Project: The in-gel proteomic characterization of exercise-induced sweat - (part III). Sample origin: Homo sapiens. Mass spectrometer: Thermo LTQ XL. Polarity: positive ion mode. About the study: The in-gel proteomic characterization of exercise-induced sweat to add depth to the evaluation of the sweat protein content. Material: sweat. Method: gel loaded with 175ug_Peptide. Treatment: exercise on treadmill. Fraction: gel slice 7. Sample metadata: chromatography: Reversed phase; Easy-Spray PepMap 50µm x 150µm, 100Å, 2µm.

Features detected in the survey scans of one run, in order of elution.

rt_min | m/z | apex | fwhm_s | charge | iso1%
12.74 | 1118.744 | 5.0e3 | 52 | - | -
12.74 | 486.877 | 4.5e3 | 65 | - | -
12.74 | 990.745 | 4.3e3 | 73 | - | -
12.74 | 846.756 | 3.8e3 | 84 | - | -
12.78 | 392.908 | 1.2e4 | 129 | - | -
12.78 | 814.817 | 9.9e3 | 88 | - | -
12.78 | 838.838 | 9.7e3 | 125 | - | -
12.78 | 1240.747 | 9.5e3 | 97 | - | -
12.78 | 1082.776 | 7.5e3 | 73 | - | -
12.78 | 1080.751 | 7.2e3 | 50 | - | -
12.78 | 897.734 | 6.8e3 | 112 | - | -
12.78 | 1053.774 | 6.7e3 | 88 | - | -
12.78 | 594.925 | 6.2e3 | 70 | - | -
12.78 | 738.820 | 6.1e3 | 78 | - | -
12.78 | 466.871 | 6.0e3 | 95 | - | -
12.78 | 870.818 | 4.0e3 | 26 | - | -
12.86 | 639.832 | 1.2e4 | 92 | - | -
12.86 | 578.844 | 9.6e3 | 94 | - | -
12.86 | 1036.711 | 9.6e3 | 93 | - | -
12.86 | 984.769 | 9.2e3 | 120 | - | -
12.86 | 1017.737 | 8.6e3 | 97 | - | -
12.86 | 852.808 | 7.6e3 | 61 | - | -
12.86 | 952.818 | 5.5e3 | 43 | - | -
12.86 | 998.739 | 5.4e3 | 43 | - | -
12.86 | 1126.746 | 4.5e3 | 62 | - | -
12.86 | 671.885 | 3.8e3 | 26 | - | -
12.94 | 836.798 | 1.0e4 | 91 | - | -
12.94 | 1047.757 | 9.9e3 | 60 | - | -
12.94 | 524.900 | 8.5e3 | 120 | - | -
12.94 | 1026.754 | 7.3e3 | 111 | - | -
12.94 | 797.798 | 7.3e3 | 50 | - | -
12.94 | 927.755 | 7.3e3 | 78 | - | -
12.94 | 745.787 | 7.0e3 | 93 | - | -
12.94 | 1364.686 | 6.9e3 | 52 | - | -
12.94 | 1014.721 | 6.4e3 | 76 | - | -
12.94 | 1218.752 | 6.2e3 | 24 | - | -
12.94 | 669.785 | 5.5e3 | 89 | - | -
12.94 | 590.868 | 5.3e3 | 207 | - | -
12.94 | 850.833 | 5.2e3 | 64 | - | -
12.94 | 536.831 | 4.8e3 | 40 | - | -
12.99 | 1250.704 | 9.4e3 | 80 | - | -
12.99 | 902.735 | 7.6e3 | 51 | - | -
12.99 | 845.791 | 6.5e3 | 108 | - | -
12.99 | 354.895 | 5.7e3 | 25 | - | -
12.99 | 750.784 | 5.5e3 | 83 | - | -
12.99 | 580.864 | 5.0e3 | 84 | - | -
12.99 | 864.761 | 4.8e3 | 29 | - | -
13.07 | 1156.715 | 9.9e3 | 104 | - | -
13.07 | 770.778 | 9.7e3 | 95 | - | -
13.07 | 567.833 | 9.6e3 | 97 | - | -
13.07 | 586.875 | 9.0e3 | 134 | - | -
13.07 | 620.827 | 8.8e3 | 90 | - | -
13.07 | 602.845 | 7.8e3 | 144 | - | -
13.07 | 1183.732 | 7.5e3 | 85 | - | -
13.07 | 410.913 | 6.8e3 | 98 | - | -
13.07 | 868.781 | 6.5e3 | 86 | - | -
13.07 | 693.806 | 6.4e3 | 74 | - | -
13.07 | 963.782 | 6.2e3 | 76 | - | -
13.07 | 830.782 | 5.8e3 | 81 | - | -
13.07 | 969.799 | 5.3e3 | 35 | - | -
13.07 | 494.849 | 5.1e3 | 78 | - | -
13.17 | 697.850 | 8.9e3 | 133 | - | -
13.17 | 1120.744 | 6.6e3 | 85 | - | -
13.17 | 1068.802 | 4.6e3 | 14 | - | -
13.23 | 590.852 | 1.0e4 | 105 | - | -
13.23 | 833.825 | 9.3e3 | 102 | - | -
13.23 | 875.743 | 6.5e3 | 177 | - | -
13.23 | 484.852 | 6.2e3 | 83 | - | -
13.23 | 655.805 | 5.9e3 | 31 | - | -
13.23 | 1011.718 | 5.8e3 | 81 | - | -
13.23 | 891.715 | 5.7e3 | 24 | - | -
13.23 | 1164.674 | 5.5e3 | 77 | - | -
13.23 | 703.807 | 5.4e3 | 42 | - | -
13.23 | 630.782 | 3.9e3 | 33 | - | -
13.26 | 431.917 | 1.2e4 | 112 | - | -
13.26 | 706.841 | 9.3e3 | 90 | - | -
13.26 | 886.761 | 7.9e3 | 132 | - | -
13.26 | 974.814 | 7.3e3 | 86 | - | -
13.26 | 1166.669 | 7.1e3 | 130 | - | -
13.26 | 722.850 | 7.1e3 | 120 | - | -
13.26 | 1063.730 | 5.6e3 | 73 | - | -
13.26 | 749.764 | 5.0e3 | 94 | - | -
13.26 | 950.791 | 4.8e3 | 91 | - | -
13.26 | 680.807 | 4.1e3 | 24 | - | -
13.28 | 1147.695 | 8.5e3 | 67 | - | -
13.28 | 781.762 | 7.1e3 | 20 | - | -
13.28 | 403.852 | 5.1e3 | 179 | - | -
13.28 | 725.867 | 4.9e3 | 95 | - | -
13.28 | 525.847 | 4.7e3 | 95 | - | -
13.31 | 1134.714 | 6.6e3 | 79 | - | -
13.31 | 661.822 | 6.6e3 | 28 | - | -
13.31 | 808.744 | 5.3e3 | 24 | - | -
13.34 | 356.070 | 5.4e3 | 50 | - | -
13.34 | 812.766 | 5.0e3 | 60 | - | -
13.36 | 942.722 | 7.2e3 | 24 | - | -
13.36 | 1302.646 | 5.2e3 | 16 | - | -
13.36 | 374.904 | 4.5e3 | 27 | - | -
13.36 | 540.813 | 4.2e3 | 27 | - | -
13.39 | 600.864 | 7.5e3 | 32 | - | -
13.39 | 619.806 | 7.3e3 | 122 | - | -
